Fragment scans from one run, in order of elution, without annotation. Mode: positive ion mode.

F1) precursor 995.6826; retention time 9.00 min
m_z = np.array([335.217,557.342,669.402,757.491,869.578,889.589,907.594,908.593,909.610,995.682])
rel = np.array([36,36,35,41,71,36,65,37,100,66])

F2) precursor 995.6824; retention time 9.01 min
m_z = np.array([333.203,335.220,557.343,685.453,757.489,781.479,869.577,870.583,909.614,995.691])
rel = np.array([63,79,64,69,100,65,73,55,84,61])

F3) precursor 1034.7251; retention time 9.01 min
m_z = np.array([589.344,590.335,743.473,770.486,873.616,874.616,903.582,904.583,1030.691,1034.719])
rel = np.array([39,18,40,19,27,18,43,28,18,100])

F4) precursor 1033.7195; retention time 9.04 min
m_z = np.array([589.333,617.368,629.365,729.455,741.465,743.474,873.611,903.585,904.584,1033.722])
rel = np.array([26,23,26,32,20,44,23,56,29,100])

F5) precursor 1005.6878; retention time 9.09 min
m_z = np.array([135.118,187.153,275.199,277.218,461.361,685.473,699.485,845.575,859.598,1005.689])
rel = np.array([14,12,13,17,12,16,17,17,14,100])

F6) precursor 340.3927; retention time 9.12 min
m_z = np.array([338.340,338.382,340.392])
rel = np.array([2,1,100])

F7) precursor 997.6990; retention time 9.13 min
m_z = np.array([335.219,669.397,725.495,757.491,821.516,822.526,891.597,909.609,910.612,997.699])
rel = np.array([39,41,31,35,76,43,45,100,61,57])

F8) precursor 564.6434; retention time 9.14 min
m_z = np.array([173.120,282.279,282.313,284.325,299.302,310.309,312.363,327.338,562.621,564.642])
rel = np.array([1,2,1,2,1,1,1,1,2,100])

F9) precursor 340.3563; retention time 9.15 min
m_z = np.array([340.357,340.389])
rel = np.array([100,27])

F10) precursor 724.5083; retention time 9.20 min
m_z = np.array([493.248,511.265,549.312,567.323,605.371,606.384,623.387,661.441,662.442,679.446])
rel = np.array([37,60,100,90,81,40,67,79,40,68])

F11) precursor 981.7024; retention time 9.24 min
m_z = np.array([335.220,669.466,741.492,742.496,781.526,805.519,875.598,893.609,894.613,981.704])
rel = np.array([30,35,49,34,34,28,39,100,59,56])

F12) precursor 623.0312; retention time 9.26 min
m_z = np.array([393.969,413.976,415.972,455.986,475.993,477.988,540.006,541.006,558.017,623.032])
rel = np.array([25,16,18,22,27,46,100,12,35,89])

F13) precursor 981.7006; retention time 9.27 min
m_z = np.array([669.469,741.492,742.492,765.492,766.498,853.576,854.581,893.611,894.620,981.701])
rel = np.array([29,38,32,65,29,71,28,100,44,66])

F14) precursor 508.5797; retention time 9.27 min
m_z = np.array([256.299,257.299,282.314,284.333,300.319,338.375,356.388,357.393,506.563,508.580])
rel = np.array([2,1,1,1,1,2,11,1,1,100])

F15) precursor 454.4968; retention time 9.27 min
m_z = np.array([282.316,283.318,300.326,301.329,452.515])
rel = np.array([6,3,100,18,23])

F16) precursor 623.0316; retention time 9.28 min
m_z = np.array([331.953,393.970,413.978,415.974,455.987,475.996,477.988,540.006,558.015,623.034])
rel = np.array([13,27,15,14,21,20,41,100,28,83])

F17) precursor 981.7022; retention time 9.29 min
m_z = np.array([701.463,739.476,741.488,742.493,765.498,835.577,853.580,854.581,893.608,981.700])
rel = np.array([50,28,73,43,37,35,100,48,48,69])

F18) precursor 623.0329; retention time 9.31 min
m_z = np.array([393.969,413.976,415.973,455.983,475.990,477.990,540.006,541.011,558.017,623.033])
rel = np.array([22,10,10,16,18,35,86,11,29,100])

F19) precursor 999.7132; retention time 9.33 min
m_z = np.array([335.218,445.255,823.535,824.537,893.618,894.618,911.626,912.624,913.631,999.712])
rel = np.array([27,19,36,22,24,19,100,66,22,47])

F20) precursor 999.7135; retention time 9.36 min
m_z = np.array([629.366,669.398,781.490,782.495,823.535,869.577,893.614,911.625,912.626,999.715])
rel = np.array([50,32,77,32,40,32,29,100,68,60])

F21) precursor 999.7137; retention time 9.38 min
m_z = np.array([629.367,685.460,717.456,781.491,783.501,851.564,871.589,911.624,912.627,999.710])
rel = np.array([62,53,49,55,59,47,51,100,64,97])

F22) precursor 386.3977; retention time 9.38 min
m_z = np.array([282.315,283.319,284.331,285.337,296.330,300.323,301.327,368.389,369.386,386.397])
rel = np.array([68,23,100,19,6,95,14,17,7,4])

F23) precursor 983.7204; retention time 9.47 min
m_z = np.array([335.222,743.512,853.586,855.592,877.628,895.626,896.624,965.707,981.706,983.722])
rel = np.array([30,27,31,26,24,100,53,24,24,89])

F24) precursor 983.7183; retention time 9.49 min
m_z = np.array([701.458,713.467,741.491,765.497,835.575,853.580,895.630,896.629,981.686,983.715])
rel = np.array([50,36,70,47,43,78,100,68,40,95])

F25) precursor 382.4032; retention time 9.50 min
m_z = np.array([109.105,111.044,127.078,282.311,340.360,340.389,341.400,380.384,380.418,382.403])
rel = np.array([3,3,3,5,13,23,4,3,6,100])

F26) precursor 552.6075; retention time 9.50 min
m_z = np.array([252.269,264.268,265.269,282.282,284.321,296.329,297.335,356.389,550.594,552.606])
rel = np.array([26,69,10,18,8,35,11,15,70,100])

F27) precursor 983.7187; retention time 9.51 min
m_z = np.array([701.462,741.496,742.491,853.588,854.585,855.594,893.607,895.633,981.702,983.715])
rel = np.array([47,89,48,65,41,66,58,59,48,100])

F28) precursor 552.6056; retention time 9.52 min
m_z = np.array([252.262,264.268,265.271,267.265,296.328,297.334,356.390,534.602,550.598,552.605])
rel = np.array([8,30,13,16,45,10,13,8,98,100])

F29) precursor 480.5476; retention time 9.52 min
m_z = np.array([198.220,226.254,228.266,254.281,256.301,328.358,356.355,356.382,439.336,480.548])
rel = np.array([2,2,5,3,6,12,2,4,2,100])

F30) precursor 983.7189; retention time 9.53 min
m_z = np.array([725.459,741.491,743.503,853.578,855.591,893.614,894.612,895.619,981.704,983.717])
rel = np.array([47,74,44,55,88,100,71,41,63,98])

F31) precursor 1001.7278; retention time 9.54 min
m_z = np.array([181.047,277.215,337.269,575.383,687.474,833.590,913.647,914.643,997.705,1001.724])
rel = np.array([27,23,27,37,24,25,96,62,32,100])

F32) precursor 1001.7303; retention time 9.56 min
m_z = np.array([181.048,281.135,335.220,353.155,559.359,615.394,913.645,914.647,915.648,1001.727])
rel = np.array([29,30,24,27,20,20,100,69,23,52])

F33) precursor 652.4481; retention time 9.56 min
m_z = np.array([163.149,383.146,439.201,440.203,495.264,496.270,551.325,552.327,607.389,608.390])
rel = np.array([9,8,43,14,100,25,42,21,20,10])

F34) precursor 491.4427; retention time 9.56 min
m_z = np.array([152.080,161.134,210.132,270.321,307.820,435.438,473.311,489.287,489.426,491.439])
rel = np.array([3,4,3,2,3,3,2,3,27,100])

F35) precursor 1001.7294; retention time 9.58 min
m_z = np.array([181.048,281.138,629.367,783.504,784.502,853.581,871.591,913.636,914.640,1001.727])
rel = np.array([26,33,45,40,23,24,33,100,60,87])

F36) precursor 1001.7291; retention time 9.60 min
m_z = np.array([629.364,687.477,699.445,717.453,783.503,853.578,871.590,913.640,914.642,1001.731])
rel = np.array([43,38,33,30,48,32,45,79,55,100])

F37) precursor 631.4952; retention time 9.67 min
m_z = np.array([418.249,419.254,474.312,475.316,476.321,530.375,531.378,532.384,586.438,587.441])
rel = np.array([23,6,100,33,5,66,22,4,30,13])

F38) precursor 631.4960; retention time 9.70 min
m_z = np.array([418.249,419.256,474.311,475.314,476.314,530.376,531.379,532.388,586.436,587.442])
rel = np.array([27,6,100,27,6,58,22,6,34,20])

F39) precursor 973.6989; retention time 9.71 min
m_z = np.array([333.200,335.219,377.266,391.284,701.500,756.585,813.588,885.608,886.611,973.694])
rel = np.array([35,22,25,24,30,24,26,100,69,73])

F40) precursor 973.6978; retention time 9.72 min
m_z = np.array([333.203,461.356,725.500,755.576,813.578,827.606,851.599,885.609,886.611,973.697])
rel = np.array([24,19,27,22,27,22,21,100,64,44])

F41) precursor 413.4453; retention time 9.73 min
m_z = np.array([100.114,296.293,352.399,368.387,369.391,370.400,394.442,395.438,410.447,411.434])
rel = np.array([9,8,6,100,27,9,97,33,6,6])

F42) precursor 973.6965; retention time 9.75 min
m_z = np.array([335.219,661.467,701.496,725.497,795.574,813.586,827.596,885.607,886.611,973.698])
rel = np.array([29,30,28,42,26,39,26,100,65,70])

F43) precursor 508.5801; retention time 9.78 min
m_z = np.array([254.248,256.299,282.316,284.329,314.302,338.374,356.388,357.390,506.567,508.580])
rel = np.array([1,2,1,2,1,2,22,4,1,100])

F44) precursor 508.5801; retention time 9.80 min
m_z = np.array([107.089,256.296,257.305,267.265,284.330,338.382,356.385,357.391,506.554,508.580])
rel = np.array([1,2,1,1,3,3,27,5,1,100])

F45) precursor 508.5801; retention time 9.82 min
m_z = np.array([256.267,256.296,267.267,282.320,284.330,285.334,338.380,356.387,357.386,508.580])
rel = np.array([1,2,2,1,1,1,4,23,4,100])

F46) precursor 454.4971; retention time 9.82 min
m_z = np.array([282.309,300.325,301.327,328.353,452.518])
rel = np.array([4,100,13,2,35])

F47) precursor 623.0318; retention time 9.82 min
m_z = np.array([300.328,393.972,415.972,455.989,475.997,477.989,540.006,541.008,558.020,623.032])
rel = np.array([17,32,26,24,21,41,100,16,34,84])

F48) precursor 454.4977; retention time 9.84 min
m_z = np.array([282.314,300.324,301.331,302.341,338.380,356.396,452.517])
rel = np.array([7,100,19,2,3,3,37])

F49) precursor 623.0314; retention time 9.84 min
m_z = np.array([300.321,393.968,415.967,455.987,475.993,477.992,540.006,558.018,620.695,623.032])
rel = np.array([14,26,20,17,25,44,88,44,15,100])

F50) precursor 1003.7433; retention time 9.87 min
m_z = np.array([319.225,405.225,559.355,687.483,701.470,719.475,873.607,874.613,875.609,1003.740])
rel = np.array([18,37,20,19,17,20,51,27,15,100])

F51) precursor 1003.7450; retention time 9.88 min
m_z = np.array([253.068,353.155,405.227,559.354,565.336,687.482,688.479,701.460,873.604,1003.745])
rel = np.array([17,20,17,19,25,34,18,27,54,100])

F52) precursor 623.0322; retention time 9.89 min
m_z = np.array([393.970,413.975,415.970,455.986,475.993,477.987,540.005,541.003,558.018,623.034])
rel = np.array([14,20,16,22,20,37,100,14,36,88])

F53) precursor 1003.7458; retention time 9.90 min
m_z = np.array([405.223,589.334,590.339,687.485,701.450,719.470,743.465,873.604,874.607,1003.748])
rel = np.array([22,82,24,43,19,23,33,72,45,100])

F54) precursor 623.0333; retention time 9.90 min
m_z = np.array([300.325,393.967,415.976,455.986,475.990,477.990,540.004,558.020,620.703,623.034])
rel = np.array([16,21,13,14,22,28,100,37,12,74])

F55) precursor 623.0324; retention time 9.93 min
m_z = np.array([300.326,393.970,415.968,455.983,475.992,477.989,540.007,558.016,620.709,623.034])
rel = np.array([20,25,15,19,19,52,100,28,18,89])

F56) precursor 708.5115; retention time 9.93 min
m_z = np.array([439.203,440.206,495.269,496.272,551.332,552.325,607.390,608.393,663.458,664.456])
rel = np.array([64,12,85,36,100,46,75,33,13,16])

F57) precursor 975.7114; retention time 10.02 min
m_z = np.array([193.124,240.062,377.262,461.361,673.472,686.467,815.594,845.577,887.615,975.714])
rel = np.array([18,20,27,30,22,20,20,25,20,100])

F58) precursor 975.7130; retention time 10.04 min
m_z = np.array([377.262,449.283,461.361,501.350,645.464,661.465,815.609,816.600,887.624,975.711])
rel = np.array([20,15,18,17,18,32,28,17,15,100])

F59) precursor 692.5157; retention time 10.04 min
m_z = np.array([385.227,479.268,535.333,536.335,537.341,591.396,592.403,593.395,647.452,648.467])
rel = np.array([6,7,100,29,7,62,22,7,24,10])

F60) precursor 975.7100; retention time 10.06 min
m_z = np.array([333.201,461.357,643.459,661.466,699.476,815.598,816.604,829.626,845.576,975.714])
rel = np.array([17,21,19,52,17,41,29,19,23,100])

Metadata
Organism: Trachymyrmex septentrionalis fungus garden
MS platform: maXis
Treatment: PBS control
Extract: dichloromethane:methanol 2:1
Time: day 4
Material: fungus garden
Study: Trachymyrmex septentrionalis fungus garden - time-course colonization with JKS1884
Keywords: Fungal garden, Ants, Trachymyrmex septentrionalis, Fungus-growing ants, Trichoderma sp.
